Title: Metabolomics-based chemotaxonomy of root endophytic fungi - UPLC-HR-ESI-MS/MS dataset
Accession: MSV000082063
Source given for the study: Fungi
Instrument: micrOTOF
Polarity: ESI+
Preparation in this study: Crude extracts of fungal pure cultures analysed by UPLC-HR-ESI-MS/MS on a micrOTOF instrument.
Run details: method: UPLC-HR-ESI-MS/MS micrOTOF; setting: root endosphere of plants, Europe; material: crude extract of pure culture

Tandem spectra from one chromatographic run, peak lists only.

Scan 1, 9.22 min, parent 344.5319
strong (>30%): 95.078 95.085 102.089 110.061 119.087 120.101 125.036 129.059 155.087 161.092 163.105 181.086 300.315 329.209

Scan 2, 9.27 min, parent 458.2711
strong (>30%): 107.077 107.083 107.090 109.104 111.076 111.083 114.047 114.054 123.105 123.112 123.119 149.119 173.134 175.137 175.145 175.153 179.135 179.143 201.114 201.123 215.102 398.231 398.243 398.256 398.269 398.319 411.675 411.752

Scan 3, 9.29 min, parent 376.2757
strong (>30%): 95.072 95.078 95.085 95.091 95.097 95.103 97.083 97.089 97.095 102.141 109.064 109.071 112.123 113.107 119.080 119.087 133.051 133.058 142.077 189.087 215.093 215.102 221.114 221.124 221.133 230.157 295.219 295.230

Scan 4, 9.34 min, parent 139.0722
strong (>30%): 125.150

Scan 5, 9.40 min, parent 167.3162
strong (>30%): 100.014 100.021 104.056 105.069 107.083 108.091 120.052 121.098 131.066 135.043 137.073 139.118
medium (5-30%): 100.008 119.052

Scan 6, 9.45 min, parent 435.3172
strong (>30%): 95.078 95.085 97.089 97.095 109.090 109.097 109.104 109.110 111.069 111.076 123.105 123.112 123.119 138.056 177.160 177.168 216.044 216.053 216.063 216.072 242.062 242.072 242.082 242.092 251.147 411.675 411.752
medium (5-30%): 111.083

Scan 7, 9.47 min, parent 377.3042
strong (>30%): 105.062 158.099 175.137 295.208 295.219 295.230 296.213 296.224
medium (5-30%): 97.095 97.102 102.121 102.128 105.069 119.073 119.080 157.095 157.102 158.107 159.115 159.123 170.047 175.128 175.145 212.076 295.197 295.241 296.202 296.235

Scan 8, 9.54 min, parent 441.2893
strong (>30%): 95.078 95.085 102.134 107.083 109.104 119.080 121.119 133.095 135.073 161.108 185.091 191.074 211.143 213.113 216.053 239.146 259.182 299.150 408.293 411.675 411.752 421.318

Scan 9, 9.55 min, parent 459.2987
strong (>30%): 97.027 97.033 97.102 121.063 123.112 145.098 147.071 147.117 159.107 187.075 189.087 217.194 239.136 250.102 255.149 281.140 285.212 297.187 299.161 313.206 395.283 411.675 411.752 441.299

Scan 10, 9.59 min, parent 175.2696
strong (>30%): 104.049 105.062 107.083 128.058 131.080 132.093 134.925 145.098
medium (5-30%): 120.066 133.080

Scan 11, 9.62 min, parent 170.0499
strong (>30%): 105.056 110.041 120.087 142.039 152.057
medium (5-30%): 125.093 125.150

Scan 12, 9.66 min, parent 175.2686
strong (>30%): 102.977 105.056 109.097 120.052 155.895
